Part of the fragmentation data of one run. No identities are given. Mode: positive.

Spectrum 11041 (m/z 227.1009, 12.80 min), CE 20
40.231 90
41.038 440
45.033 999
50.451 90
61.038 629
69.070 420
71.246 90
71.789 90
79.387 90
87.481 90
92.086 90
103.879 90
113.288 90
120.244 90
138.229 90
143.482 90
180.886 90
192.838 90

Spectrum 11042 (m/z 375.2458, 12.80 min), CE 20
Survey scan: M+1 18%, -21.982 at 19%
110.068 98
123.129 23
158.939 23
216.885 23
228.081 23
241.802 23
242.722 23
277.752 23
355.298 23
358.157 110
375.246 999

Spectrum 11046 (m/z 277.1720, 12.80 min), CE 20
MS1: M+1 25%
55.017 999
247.130 243
277.170 459

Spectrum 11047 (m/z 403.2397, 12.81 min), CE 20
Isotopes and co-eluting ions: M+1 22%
61.085 111
81.068 728
89.097 111
89.927 111
107.880 111
124.998 691
156.051 111
193.774 111
203.138 210
206.152 111
254.929 568
266.711 111
274.040 111
337.947 111
342.876 111
403.237 999

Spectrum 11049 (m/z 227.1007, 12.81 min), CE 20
44.978 305
45.033 999
45.039 394
45.141 50
55.079 139
57.934 266
69.069 278
81.779 50
95.274 50
96.481 50
97.999 50
99.756 50
129.067 222
151.034 194
159.808 50
192.123 50

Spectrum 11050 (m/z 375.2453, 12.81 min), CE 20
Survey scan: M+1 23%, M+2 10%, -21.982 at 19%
40.961 57
44.030 18
120.023 18
187.804 18
189.005 55
196.871 18
220.922 18
261.195 18
297.870 18
322.143 94
356.339 51
375.245 999

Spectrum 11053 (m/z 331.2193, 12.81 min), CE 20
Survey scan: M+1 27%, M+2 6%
50.014 999
57.071 777
58.009 111
127.052 493
132.901 555
160.104 691
167.093 530
185.857 111
202.830 111
331.221 950

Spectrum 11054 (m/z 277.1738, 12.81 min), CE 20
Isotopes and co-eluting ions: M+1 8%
41.041 541
43.961 125
57.069 527
59.906 125
81.069 416
168.201 125
177.226 125
203.912 166
221.245 125
265.286 125
273.931 125
277.174 999

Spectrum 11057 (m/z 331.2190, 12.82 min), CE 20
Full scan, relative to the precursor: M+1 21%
93.114 184
96.919 469
98.981 795
113.129 958
125.092 714
129.066 999
131.068 897
133.098 714
168.935 775
196.955 612
204.926 184
247.157 652
289.210 918
291.100 979
331.217 754

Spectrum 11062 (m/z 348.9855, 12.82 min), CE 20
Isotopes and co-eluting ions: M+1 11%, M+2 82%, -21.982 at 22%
57.070 999
100.981 173
161.131 538
187.012 826
213.154 192
259.962 173
318.237 538
325.336 173
334.172 173

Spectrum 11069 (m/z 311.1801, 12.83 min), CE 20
41.038 244
45.033 202
45.045 178
45.884 47
55.017 206
57.069 446
73.029 188
86.020 52
111.044 235
135.079 272
135.878 42
150.016 42
155.083 108
164.110 277
167.103 188
168.243 89
184.888 202
185.117 174
207.363 47
209.115 235
215.013 131
229.156 136
237.106 155
265.174 999
266.185 122
293.171 661
294.172 70
296.628 80

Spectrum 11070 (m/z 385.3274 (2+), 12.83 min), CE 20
43.884 77
57.069 827
64.084 77
67.053 482
75.031 112
81.708 77
112.396 77
123.506 77
128.887 77
135.654 77
136.311 77
176.319 77
184.082 431
189.189 77
191.057 77
264.266 999
311.338 77
365.532 77
374.974 77
378.219 77
401.498 77
403.472 77
494.919 77
510.985 77
551.825 86
557.748 77
582.728 77
647.956 77

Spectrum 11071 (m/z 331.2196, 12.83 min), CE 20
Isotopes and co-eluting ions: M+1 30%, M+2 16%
57.069 561
69.076 112
70.076 101
107.049 427
108.997 101
167.933 696
206.062 101
254.871 449
259.813 101
287.174 370
309.140 101
314.268 101
331.221 999

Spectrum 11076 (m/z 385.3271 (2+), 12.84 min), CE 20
41.039 596
45.032 456
52.072 158
57.069 789
58.073 999
60.083 631
74.876 158
80.564 158
116.998 158
118.918 473
152.401 158
163.999 158
175.013 491
184.077 719
184.890 683
188.956 158
190.289 158
198.325 158
199.142 683
232.666 158
238.861 596
264.266 894
267.785 158
274.129 929
288.198 526
289.376 158
367.241 491
630.389 736

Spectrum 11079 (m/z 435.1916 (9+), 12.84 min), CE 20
51.528 87
52.786 87
68.943 495
81.069 514
99.546 87
99.998 87
109.098 446
113.382 87
120.175 87
121.062 359
124.995 485
129.516 87
149.128 330
161.245 87
166.195 87
190.640 87
239.092 398
259.165 999
298.133 466
354.937 223
435.197 427
437.278 417
448.252 320
535.561 87
564.778 87
620.981 87
667.497 320
705.913 97

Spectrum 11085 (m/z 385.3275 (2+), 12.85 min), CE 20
43.017 605
50.024 118
58.069 118
58.771 118
60.080 513
70.432 118
90.192 118
98.180 118
107.013 408
121.835 118
165.034 539
172.203 118
174.990 815
181.091 999
181.478 118
183.038 158
184.071 447
199.051 118
221.130 513
229.486 118
237.263 118
275.137 434
283.257 736
285.002 381
304.150 473
305.319 473
331.124 250
337.854 631

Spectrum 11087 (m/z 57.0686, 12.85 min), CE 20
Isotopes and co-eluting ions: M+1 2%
43.044 999
51.450 999

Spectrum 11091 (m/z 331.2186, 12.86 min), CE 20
58.065 244
61.971 65
108.045 309
132.984 352
144.089 65
149.059 288
243.916 65
247.886 65
249.845 65
260.185 65
313.678 65
313.850 65
331.220 999

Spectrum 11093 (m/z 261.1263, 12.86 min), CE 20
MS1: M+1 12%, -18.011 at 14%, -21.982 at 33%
55.979 999
61.039 624
72.935 555
90.070 125
102.997 125
114.017 125
115.117 624
151.189 125
212.998 125
261.127 846

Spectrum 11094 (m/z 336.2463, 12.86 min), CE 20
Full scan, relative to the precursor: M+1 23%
105.107 125
111.134 125
134.052 125
134.998 999
139.109 569
139.979 125
157.854 652
194.115 416
252.823 125
276.873 652
293.217 125

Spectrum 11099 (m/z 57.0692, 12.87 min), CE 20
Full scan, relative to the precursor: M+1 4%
48.322 999
49.447 999

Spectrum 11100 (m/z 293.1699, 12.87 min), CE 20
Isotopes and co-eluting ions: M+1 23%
57.069 717
71.082 999
83.908 195
87.961 195
120.078 847
120.917 195
121.064 912
129.960 195
261.994 195

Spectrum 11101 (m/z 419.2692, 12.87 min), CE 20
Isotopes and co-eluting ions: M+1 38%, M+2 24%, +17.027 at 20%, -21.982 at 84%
57.069 212
98.983 147
105.070 281
134.077 41
164.979 281
184.079 184
216.916 189
217.029 157
218.922 184
220.199 157
226.773 41
228.884 41
250.860 41
263.788 41
273.146 161
282.741 41
336.014 46
348.854 41
362.156 41
391.147 41
398.173 41
411.228 41
419.269 999

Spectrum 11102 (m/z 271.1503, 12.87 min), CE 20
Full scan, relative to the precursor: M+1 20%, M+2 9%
45.039 999
76.880 127
81.069 577
93.006 127
140.124 127
148.111 703
161.129 141
194.924 127
206.211 127
212.144 478
254.246 605

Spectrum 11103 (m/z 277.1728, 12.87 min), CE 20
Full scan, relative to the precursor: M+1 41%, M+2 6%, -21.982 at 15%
55.934 539
56.946 270
58.900 174
69.070 555
92.064 143
107.047 999
122.015 143
128.982 444
133.017 143
188.131 143
193.046 698
205.014 650
244.822 143

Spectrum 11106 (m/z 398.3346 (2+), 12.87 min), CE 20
40.886 125
43.053 555
45.018 250
45.033 777
52.290 125
54.383 125
55.836 125
57.072 416
58.073 541
60.079 763
64.553 125
85.100 569
98.984 500
118.074 416
121.064 999
122.533 597
130.042 402
184.070 749
191.007 319
250.240 874
262.253 389
263.252 305
264.270 611
265.478 139
271.156 569
318.108 347
321.203 278
371.257 638

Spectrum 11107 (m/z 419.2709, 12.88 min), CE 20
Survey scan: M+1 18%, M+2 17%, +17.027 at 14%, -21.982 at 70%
43.054 106
53.001 141
79.067 115
82.073 27
100.943 27
155.008 103
155.066 38
166.060 136
170.990 162
176.959 27
181.980 27
209.191 27
217.845 27
235.168 88
245.184 141
248.144 27
289.079 103
305.234 62
323.796 27
356.810 150
409.321 121
419.271 999

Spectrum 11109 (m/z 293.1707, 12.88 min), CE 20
41.038 296
45.284 76
50.335 76
53.038 423
55.016 415
57.069 999
57.203 76
57.933 754
66.986 339
78.632 76
83.434 76
84.090 76
109.047 432
112.847 76
118.485 76
120.715 76
167.102 195
174.720 76
186.166 76
198.911 127
199.584 76
202.915 76
206.124 305
209.323 76
228.214 76
265.175 186
272.762 76

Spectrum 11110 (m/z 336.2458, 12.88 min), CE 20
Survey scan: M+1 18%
43.977 44
45.066 44
46.899 44
55.016 44
56.965 233
69.069 480
136.109 44
143.057 44
144.096 44
171.118 247
194.111 271
202.886 175
208.127 218
216.920 194
219.057 44
257.722 44
259.128 92
261.220 145
273.026 107
303.295 242
336.246 999

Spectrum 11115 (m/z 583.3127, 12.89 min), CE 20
40.008 140
53.045 140
71.084 827
111.104 140
128.855 140
144.905 140
155.008 593
199.047 140
223.171 140
236.235 343
250.733 140
267.263 687
273.099 140
335.121 140
341.298 406
343.094 905
345.076 531
362.444 140
397.385 468
425.070 140
427.874 140
430.329 515
434.935 140
458.677 140
516.914 140
523.263 999
550.936 140

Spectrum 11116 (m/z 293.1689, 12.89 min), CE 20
55.018 999
55.712 215
56.011 176
66.048 960
67.188 176
67.946 176
68.704 176
127.694 176
131.533 176
137.130 607
163.682 176
167.171 176
170.360 176
189.168 176
192.380 176
206.296 176
210.868 176
229.679 176
240.143 176
261.343 176
262.218 176
277.475 176
288.863 176

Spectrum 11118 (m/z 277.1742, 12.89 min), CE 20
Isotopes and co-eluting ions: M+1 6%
53.038 999
76.069 173
95.867 173
220.759 173
237.932 173
241.084 173
243.045 384

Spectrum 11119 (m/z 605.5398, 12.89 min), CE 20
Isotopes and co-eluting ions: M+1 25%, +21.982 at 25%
55.054 703
154.156 166
157.863 166
230.182 166
242.977 166
255.210 629
255.260 166
271.994 166
277.174 647
278.965 537
291.154 740
332.001 500
385.270 166
390.277 166
459.213 426
466.357 444
468.375 166
469.045 537
475.498 166
505.005 647
507.398 333
519.257 999
548.297 481
559.019 537
560.200 518
584.201 629
603.523 629
605.536 980

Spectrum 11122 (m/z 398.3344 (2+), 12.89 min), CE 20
43.054 508
45.033 621
45.474 68
50.702 51
55.277 51
57.069 469
69.068 497
71.086 158
71.704 79
82.064 248
83.086 231
86.095 192
125.000 209
133.097 327
138.028 226
149.984 254
178.054 198
184.072 999
262.250 119
277.127 119
279.127 237
293.150 181
294.155 327
318.181 164
329.023 175
339.226 181
429.308 186
609.326 175

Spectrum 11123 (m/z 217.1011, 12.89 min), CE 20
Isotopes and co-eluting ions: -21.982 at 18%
42.013 166
56.942 980
78.102 166
115.977 999
150.112 166
154.071 777
161.128 629
166.120 166
166.821 166
191.001 166
210.914 166

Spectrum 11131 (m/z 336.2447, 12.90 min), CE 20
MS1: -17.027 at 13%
61.019 58
100.891 58
108.888 58
157.180 58
180.793 58
194.076 263
210.927 58
216.885 58
223.772 58
227.246 58
240.245 58
250.084 58
257.767 58
264.263 314
277.011 147
309.113 301
336.244 999

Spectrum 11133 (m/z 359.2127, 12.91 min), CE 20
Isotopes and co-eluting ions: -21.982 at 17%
41.038 999
69.067 698
86.093 465
91.053 821
98.034 123
117.077 233
195.889 123
264.267 246
265.268 356
266.775 123
267.205 192
278.172 534

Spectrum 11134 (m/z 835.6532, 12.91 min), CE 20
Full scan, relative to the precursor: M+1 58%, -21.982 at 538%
117.068 345
146.978 448
161.130 271
163.143 476
184.070 999
201.163 318
281.147 318
294.168 373
330.239 327
339.289 327
492.045 261
630.550 271
639.248 373
649.550 205
651.539 280
652.530 271
652.590 205
653.538 495
658.873 252
701.538 224
749.511 233
778.483 308
778.604 243
794.476 290
804.209 280
814.749 327
833.627 345
835.649 504

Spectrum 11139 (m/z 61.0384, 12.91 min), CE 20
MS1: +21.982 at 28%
49.491 999
53.056 999

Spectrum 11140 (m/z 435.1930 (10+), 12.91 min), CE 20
47.634 95
49.083 95
54.941 95
57.069 536
57.546 200
60.081 442
66.042 95
88.094 95
95.084 505
97.101 273
181.010 473
184.068 252
186.076 337
199.018 421
236.992 641
254.101 347
259.163 999
260.975 389
314.053 326
344.310 95
377.120 368
406.299 273
417.180 200
498.313 337
642.837 95
669.854 95
684.504 294
959.492 105

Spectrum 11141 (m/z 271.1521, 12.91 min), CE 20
57.069 999
96.024 132
152.925 132
173.194 132
186.001 367
190.970 132
243.249 397
254.252 867

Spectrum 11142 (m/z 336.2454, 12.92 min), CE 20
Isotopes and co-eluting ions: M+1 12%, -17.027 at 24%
40.969 430
57.070 548
62.980 97
71.952 398
97.053 97
131.106 97
150.831 107
164.890 97
168.984 97
172.863 107
178.906 97
185.215 97
194.113 387
217.849 97
230.747 97
234.929 118
258.161 97
271.191 97
306.724 97
319.989 97
336.247 999

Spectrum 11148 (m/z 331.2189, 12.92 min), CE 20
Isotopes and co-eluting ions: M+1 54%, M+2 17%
67.054 309
92.004 54
140.982 61
161.977 54
178.946 54
196.063 157
215.181 54
288.110 54
331.220 999

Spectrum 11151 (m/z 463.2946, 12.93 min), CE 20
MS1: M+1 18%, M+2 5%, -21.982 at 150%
110.068 492
145.053 134
163.010 597
166.848 134
184.106 671
198.118 209
201.121 641
230.143 567
280.986 999
307.136 537
324.752 134
341.302 418
342.191 477
365.277 418
375.193 134
423.790 567
432.405 134
463.294 745

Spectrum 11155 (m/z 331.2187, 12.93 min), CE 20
48.014 75
60.043 416
91.053 391
146.058 75
147.017 75
186.074 500
208.212 375
223.923 75
227.139 333
234.097 75
240.281 558
245.102 241
257.853 75
298.978 75
331.219 999

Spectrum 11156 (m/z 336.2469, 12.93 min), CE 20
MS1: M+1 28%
64.051 72
92.932 72
117.901 72
123.953 72
191.105 322
198.936 72
217.001 72
237.912 72
251.887 330
282.091 72
311.671 72
326.130 72
336.244 999

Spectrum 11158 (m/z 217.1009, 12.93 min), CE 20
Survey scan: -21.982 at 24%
53.037 999
57.022 200
73.063 955
102.099 200
112.989 733
131.113 200
143.121 200
148.909 200
158.070 843
192.989 200
208.120 200

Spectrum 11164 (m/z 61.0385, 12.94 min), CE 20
43.551 999
50.872 999
57.560 999

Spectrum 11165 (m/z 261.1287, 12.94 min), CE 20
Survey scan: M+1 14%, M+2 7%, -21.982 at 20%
60.001 90
83.950 410
92.033 90
114.869 90
119.082 270
137.984 90
144.085 180
144.958 90
151.125 90
244.867 90
261.130 999

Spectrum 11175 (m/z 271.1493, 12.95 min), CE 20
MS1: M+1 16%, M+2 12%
113.037 666
133.004 999
153.985 158
187.145 719
195.025 158
208.233 158
225.058 158
230.979 473
250.198 158
250.278 158

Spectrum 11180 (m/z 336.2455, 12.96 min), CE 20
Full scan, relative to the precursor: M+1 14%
44.049 395
52.910 99
83.874 99
85.061 99
141.011 99
308.041 99
320.186 99
333.271 99
336.245 999

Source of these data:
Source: Homo sapiens
Instrument: Bruker TIMS tof MS
Preparation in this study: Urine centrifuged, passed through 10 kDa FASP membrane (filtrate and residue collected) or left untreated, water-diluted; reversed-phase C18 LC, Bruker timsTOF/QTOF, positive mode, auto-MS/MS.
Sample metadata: material: urine; extract: untreated raw urine; factor: Metabolite peak Area; sample source: Urine; chromatography: Reversed phase; Bruker Intensity Solo 1.8 C18-2 (2.1 × 100 mm 1.8 μm 90 Å)
Data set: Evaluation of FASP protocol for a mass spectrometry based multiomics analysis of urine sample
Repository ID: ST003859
